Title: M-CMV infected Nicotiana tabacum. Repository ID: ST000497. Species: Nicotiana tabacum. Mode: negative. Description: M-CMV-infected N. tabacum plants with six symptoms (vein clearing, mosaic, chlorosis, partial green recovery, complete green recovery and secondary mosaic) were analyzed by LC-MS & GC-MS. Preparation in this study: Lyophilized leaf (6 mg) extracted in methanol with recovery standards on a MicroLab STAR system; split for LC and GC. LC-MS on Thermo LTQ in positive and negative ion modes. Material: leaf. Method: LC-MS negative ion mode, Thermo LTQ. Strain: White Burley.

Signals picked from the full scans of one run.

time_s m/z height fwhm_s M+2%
334 791.7 1.7e4 13 -
334 509.5 1.2e4 2 -
334 301.3 8.7e3 2 -
334 495.5 7.1e3 3 -
335 423.5 6.5e3 3 -
335 281.4 5.7e5 2 -
335 513.3 5.7e4 2 10
335 749.5 1.4e4 11 -
335 681.5 9.7e3 6 -
335 562.9 6.8e3 1 -
335 476.5 5.9e3 2 -
335 627.0 5.4e3 3 -
336 829.7 1.1e4 9 -
336 915.4 3.9e4 11 21
337 953.6 1.9e4 12 -
337 955.6 7.9e3 12 -
337 302.7 1.5e4 2 -
337 873.2 1.3e4 5 -
337 299.5 6.4e3 2 -
337 301.7 5.3e3 1 -
337 740.8 5.0e3 5 -
338 677.4 1.8e4 2 21
338 954.6 1.4e4 10 -
338 727.6 4.7e3 2 -
339 513.3 6.9e4 6 -
339 476.5 1.0e4 2 -
339 765.7 8.6e3 4 -
339 348.5 6.8e3 11 -
339 339.5 6.5e3 3 -
339 908.9 5.3e3 4 -
339 345.4 4.0e5 49 -
339 331.4 2.3e5 50 -
339 269.4 4.3e4 2 -
339 349.2 2.6e4 2 -
339 485.5 1.4e4 2 8
339 816.6 7.9e3 8 -
339 381.1 5.4e3 5 -
339 720.9 4.8e3 5 -
339 780.7 4.7e3 7 -
340 179.1 1.9e4 132 -
